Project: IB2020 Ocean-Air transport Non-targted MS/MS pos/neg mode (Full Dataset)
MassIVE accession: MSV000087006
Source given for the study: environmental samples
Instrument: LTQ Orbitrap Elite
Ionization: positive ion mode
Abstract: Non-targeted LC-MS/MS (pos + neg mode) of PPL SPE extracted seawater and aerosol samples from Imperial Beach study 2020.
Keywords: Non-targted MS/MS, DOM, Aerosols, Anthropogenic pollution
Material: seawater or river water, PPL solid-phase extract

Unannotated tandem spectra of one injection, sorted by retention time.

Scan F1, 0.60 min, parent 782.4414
256.8193:100
254.8223:57
258.8162:36
314.7774:33
372.7357:31
198.8609:28
80.9472:26
374.7323:25
196.8639:24
316.7743:19
432.6905:13
430.6944:12
312.7804:12
82.9442:9
370.7388:8
200.8580:6
376.7277:5
490.6501:4
138.9055:4
434.6870:3
260.8137:3

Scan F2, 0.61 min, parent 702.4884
292.7833:100
80.9472:92
294.7802:75
258.8167:69
256.8196:68
198.8609:59
82.9442:52
290.7868:40
200.8584:38
350.7420:37
352.7397:30
196.8648:27
254.8218:26
260.8136:26
140.9020:21
138.9051:14
234.8242:12
296.7767:11
96.9208:11
282.8312:11
354.7309:11
236.8213:9
214.9120:9
89.9421:8
69.0630:7
63.9825:6
410.6933:6
365.1102:6

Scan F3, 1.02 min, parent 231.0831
231.0823:100
199.0570:2
203.1050:1
213.0892:1
213.1250:1
189.0889:1
185.0578:1
175.0737:1
185.1299:1
171.1143:1
203.0682:1
157.0993:1
185.0928:1
161.0953:1
120.0793:1

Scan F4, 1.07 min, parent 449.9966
265.0388:100
221.0493:55
449.9979:20
59.0598:19
432.1392:6
264.0318:6
220.0423:6
188.0699:5
432.0934:4

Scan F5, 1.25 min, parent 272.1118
272.1090:100
226.1057:32
236.0901:21
208.0954:20
178.0851:20
254.1000:18
172.0954:10
180.1006:7
224.0901:6
204.0641:6
194.0797:6
222.0746:5
206.0798:5
176.0698:4
210.1112:4
218.0794:4
192.1004:3
166.0849:3
254.1335:3
213.1226:3
198.0745:3
100.0745:3
148.0747:3
149.0827:2
170.0795:2
168.0653:2
154.0850:2
198.1109:2

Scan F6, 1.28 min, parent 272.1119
272.1094:100
226.1058:30
236.0901:21
208.0955:19
178.0850:19
254.0998:16
172.0955:11
180.1005:8
224.0901:7
194.0799:7
206.0796:6
204.0643:6
176.0693:5
222.0747:5
210.1117:4
218.0799:4
254.1336:3
126.0903:3
192.1005:3
168.0644:3
154.0855:3
198.1109:3
198.0746:2
166.0848:2
170.0792:2
100.0748:2
212.0905:2
213.1223:2

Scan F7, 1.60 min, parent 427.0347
427.0332:100
269.1115:71
271.1270:28
299.1218:10
300.1295:6
285.1062:5
244.0806:4
241.1164:3
283.1265:3
409.1177:3
212.0534:3
213.0854:2
257.0742:2
253.1171:2

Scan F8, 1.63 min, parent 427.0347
427.0332:100
269.1115:71
271.1270:28
299.1217:11
285.1062:5
300.1297:5
244.0800:4
241.1167:3
212.0541:3
283.1269:2
253.1169:2
257.0754:2
213.0858:2

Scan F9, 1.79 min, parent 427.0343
427.0336:100
269.1118:68
271.1273:27
299.1221:10
270.1151:8
300.1292:6
285.1065:5
244.0802:4
272.1313:4
241.1167:3
283.1272:3
212.0542:3
253.1169:3
213.0858:3
257.0756:2

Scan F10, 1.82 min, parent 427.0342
427.0336:100
269.1117:68
271.1273:27
299.1221:11
300.1296:5
285.1066:5
244.0802:4
241.1168:3
213.0858:3
257.0753:3
283.1269:3
270.1157:3
253.1172:2
212.0541:2
239.1010:2

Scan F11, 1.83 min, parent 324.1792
324.1778:100
306.0951:6
278.0979:3
306.1357:2
307.1268:2
260.0893:1
288.0839:1
234.1105:1
262.1068:1
278.1392:1
232.0950:1
264.0849:1
306.1704:1
307.0933:1
279.1319:1
264.1220:1
246.1110:1
306.0576:1
218.0797:1
250.1066:1
296.1065:1
279.0984:1
274.0692:1

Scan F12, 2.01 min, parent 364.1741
347.1203:100
319.1255:32
267.1767:30
347.0819:22
329.1096:21
347.1581:18
305.1115:18
348.1057:14
301.1192:14
303.1322:13
321.1410:12
319.0883:12
337.1398:8
329.1467:8
320.1111:8
302.0999:8
304.1163:7
287.0999:6
348.1430:6
321.0983:6
323.1209:6
285.1178:6
330.0963:5
321.1792:5
273.1142:5
301.0731:5
273.0729:5
333.1416:5

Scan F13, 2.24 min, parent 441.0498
441.0492:100
283.1273:80
285.1428:38
313.1377:14
299.1221:8
314.1451:5
271.0910:5
258.0959:5
284.1306:4
226.0701:3
297.1423:3
241.1172:3
227.1015:3
267.1322:3
253.1167:3
223.1067:3
286.1471:3

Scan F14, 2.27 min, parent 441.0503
441.0490:100
283.1272:80
285.1426:36
313.1375:13
284.1305:9
299.1219:7
314.1444:6
258.0955:5
286.1464:4
271.0908:4
297.1424:4
226.0698:3
267.1323:3
241.1169:3
253.1164:3
227.1010:3

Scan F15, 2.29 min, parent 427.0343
427.0337:100
269.1118:69
271.1273:29
299.1221:13
300.1295:6
285.1064:6
270.1152:4
244.0800:4
241.1167:3
257.0755:3
283.1270:3
213.0865:3
253.1166:2
212.0544:2
272.1321:2
203.0778:2

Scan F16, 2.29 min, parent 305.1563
259.1428:100
287.1006:52
287.1367:27
195.0771:26
111.0197:22
97.0040:22
263.1022:20
259.1096:14
277.1178:13
261.1225:12
261.0874:11
209.0927:10
245.0899:8
287.0643:8
144.0762:6
273.0873:6
288.0854:6
273.1218:6
261.1584:5
216.1011:5

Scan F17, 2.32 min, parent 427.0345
427.0337:100
269.1118:66
271.1273:27
299.1222:12
270.1151:7
300.1291:7
285.1066:5
244.0804:4
272.1310:3
241.1169:3
257.0755:3
283.1270:3
212.0543:3
213.0858:2
253.1170:2

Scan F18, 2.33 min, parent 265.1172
265.1186:100
247.1064:58
229.0960:7
247.1446:4
247.0746:2
219.1132:2

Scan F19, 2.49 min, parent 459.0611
261.1069:100
198.9605:98
260.0991:47
201.0860:41
72.0564:13
231.0964:10
331.1484:9
427.0339:7
229.0807:7
213.0860:4
275.1227:4
387.0038:4
269.1126:3

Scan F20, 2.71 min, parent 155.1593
155.1583:100
121.0974:73
92.0598:27
91.0536:17

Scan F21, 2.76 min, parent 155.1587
155.1582:100
121.0973:75
92.0598:27
91.0535:16

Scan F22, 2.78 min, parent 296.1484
296.1498:100
250.1424:26
238.1061:10
165.0902:10
250.1066:8
191.1057:8
278.0997:7
149.0953:6
192.1008:5
223.1315:5
208.1322:4
278.1359:4
254.1376:3
232.1320:2
251.1458:2
236.0908:2
222.1111:2
263.9503:2
278.1782:2
178.0852:2
232.0956:2
264.1202:2
221.9762:2
110.0595:1
260.0901:1
160.0748:1
74.0229:1
278.0673:1

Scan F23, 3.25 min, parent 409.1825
391.1452:100
363.1556:41
391.1884:40
373.1380:32
377.1301:29
345.1379:28
349.1367:27
327.1212:20
350.1874:17
335.1209:17
391.1093:17
331.1261:16
377.1707:16
351.1863:14
346.1284:14
364.1352:14
363.1127:14
392.1331:13
365.1202:12
349.0974:11
257.1152:11
359.1221:11
333.1406:11
285.1113:10
365.1636:10
243.0999:10
355.1185:10
374.1213:10

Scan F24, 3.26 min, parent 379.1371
379.1424:100
361.1342:30
361.1723:15
333.1380:12
315.1235:8
347.1198:7
343.1210:7
319.1238:7
347.1574:5
335.1555:5
362.1192:4
361.0949:4
317.1486:4
301.1156:4
334.1269:4
287.1247:4
297.1101:4
283.1266:4
346.9490:3
335.1974:3
273.1101:3
343.1591:3
351.1519:3
316.1145:3
229.0840:3
318.1315:3
291.1222:3
255.0979:3

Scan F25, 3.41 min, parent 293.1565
293.1558:100
171.1198:90
172.1232:7
275.1458:5
105.0328:4

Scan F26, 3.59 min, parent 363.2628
363.2621:100
346.1270:2
346.1641:1
345.1413:1
331.1287:1
318.1324:1
332.1112:1

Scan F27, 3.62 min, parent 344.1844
344.1841:100
148.1113:23
284.9931:11
158.0719:9
204.0772:6
159.0798:4
238.9875:2
149.1147:2
160.0878:2
200.9724:2
285.9964:1
216.9671:1
87.0434:1
205.0806:1
266.9824:1

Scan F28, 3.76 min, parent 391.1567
391.1526:100
333.1501:9
373.1353:2
373.1772:2
345.1440:1
359.1228:1
359.1580:1
331.1269:1
152.0701:1
327.1298:1
347.1101:1
319.1334:1

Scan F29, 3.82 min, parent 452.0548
280.1529:100
266.1373:76
434.1833:38
434.1275:26
325.1513:21
416.1693:17
252.1210:16
194.0798:14
406.1843:13
406.1431:11
392.1298:11
164.0701:10
390.1532:10
388.1737:10
416.1285:10
374.1219:9
178.0857:9
208.1326:9
360.1042:9
374.1597:8
435.1621:8
433.1495:8
360.1433:8
236.0901:7
114.0405:6
344.1844:6
433.3032:6
246.1149:6

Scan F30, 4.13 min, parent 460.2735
460.2743:100
117.0542:10

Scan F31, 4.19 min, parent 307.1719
185.1355:100
307.1716:68
186.1387:8

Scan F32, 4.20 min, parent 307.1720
185.1354:100
307.1714:78
186.1387:8

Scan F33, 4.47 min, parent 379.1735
379.1762:100
361.1251:32
361.1646:29
333.1347:22
315.1223:18
315.1584:16
343.1538:14
333.1718:14
287.1245:12
319.1205:12
273.1094:12
343.1167:12
347.1230:11
297.1476:10
325.1432:10
347.1583:10
301.1076:10
245.1158:9
301.1397:9
158.0592:9
319.1582:9
255.0990:9
255.1355:9
273.1445:9
241.1213:9
317.1384:8
271.1295:8
229.1201:7

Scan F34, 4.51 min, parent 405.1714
405.1707:100

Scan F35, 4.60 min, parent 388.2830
388.2827:100
370.2728:1

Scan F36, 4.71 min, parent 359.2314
359.2335:100
205.1322:80
149.0951:19
161.0951:15
196.1320:14
164.1060:14
135.0796:13
133.1003:10
178.1214:9
176.1057:8
251.1373:7
122.0954:6
233.1272:6
341.2180:6
107.0847:6
160.1112:5
342.2039:4
188.1055:3
313.1443:3
223.1430:3
174.0896:3
146.0951:3
137.0953:3
85.0387:3
341.1426:3
121.1005:3
299.1331:3
256.1888:2

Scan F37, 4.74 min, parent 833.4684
833.4653:100
833.6624:3

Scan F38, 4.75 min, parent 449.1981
449.1937:100
431.2870:1
431.1711:1
431.1302:1
405.1514:1

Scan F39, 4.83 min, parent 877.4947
877.4910:100
316.2185:1

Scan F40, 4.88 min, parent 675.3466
675.3447:100
176.1060:25
601.3450:24
602.3479:9
177.1101:3
234.1111:2
206.1165:2
603.3528:1

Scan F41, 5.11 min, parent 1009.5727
1009.5711:100
481.3952:41
140.1426:7
382.3703:7
548.1132:5
820.2814:5
460.7372:5
181.0279:5
87.8650:5
838.7706:5
225.9062:5
482.4013:5
138.9319:5
489.8182:5
131.8459:5
628.0881:5
727.7177:5
284.9371:4
359.9471:4
795.3538:4
692.1107:4
410.1189:4
154.0703:4
129.1003:4
199.0663:4
255.2198:4
231.0242:4
231.0485:4

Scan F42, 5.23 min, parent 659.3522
659.3498:100
176.1059:23
585.3499:22
586.3527:9
234.1113:4
206.1165:3
177.1099:3
587.3559:1
235.1136:1

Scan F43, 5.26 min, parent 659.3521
659.3502:100
585.3499:21
176.1060:17
234.1118:4
206.1156:3
591.1254:1
296.7999:1
562.3749:1
73.0194:1
205.1190:1
622.7764:1
357.3213:1
614.4720:1
616.6536:1
197.8451:1
444.1877:1
128.0764:1
55.0460:1
61.9530:1

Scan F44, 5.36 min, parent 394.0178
249.1027:100
181.0405:92
394.0171:92
194.0482:62
234.0793:60
376.0064:52
248.0950:47
266.1051:21
250.1104:19
264.0896:18
227.0460:13
281.0923:12
195.0559:12
182.0481:9
376.1755:7
206.0487:6
252.0911:4
362.1582:3
376.2106:3

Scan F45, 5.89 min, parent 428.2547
428.2524:100
392.2772:6
252.1591:1
288.1347:1
340.2615:1

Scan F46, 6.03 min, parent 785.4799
785.4809:100
267.0614:7
245.1524:7
681.6771:5

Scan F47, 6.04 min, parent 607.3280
607.3242:100
184.0737:10
89.0594:9
587.4886:6
185.1313:6
293.1549:6
377.1489:6
452.4332:6
527.2727:6
329.9845:5
529.9331:5
444.1406:5
492.5275:5
68.0562:5
465.0263:5
281.1408:5
115.8373:5
161.0955:5
95.9105:5
282.1809:5
234.9502:5
121.0406:5
50.0610:4

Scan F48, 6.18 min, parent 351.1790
333.1672:100
224.1033:91
249.1098:83
319.1229:67
287.1632:62
273.1473:56
315.1565:50
305.1731:49
245.1159:40
203.1061:39
319.1565:38
301.1404:37
333.1309:37
245.1517:35
291.1582:33
231.0984:33
177.0900:31
217.1207:31
291.1205:29
323.1616:29
297.1461:29
273.1106:29
205.1206:29
305.1407:29
215.1050:26
231.1361:25
175.1105:25
123.0795:25

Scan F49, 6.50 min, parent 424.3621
392.2133:100
406.2567:40
173.0952:28
147.1173:28
299.2008:28
380.2761:26
392.1715:24
379.1718:24
362.2690:22
98.0956:19
247.8988:19
361.1632:19
371.1450:17
118.1122:17
343.1529:17
161.0697:16
67.0332:16
255.7518:16
133.8513:16
59.9090:15
202.1572:15
133.0998:15
318.0431:14

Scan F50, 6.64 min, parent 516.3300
516.3232:100
498.3177:47
266.1735:24
416.2765:4
480.3056:1

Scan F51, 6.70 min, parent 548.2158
182.1165:100
122.0956:41
548.2101:17
210.1475:12
164.1065:8
504.4195:5
530.3418:5
488.1928:5
516.3182:4
512.3309:4
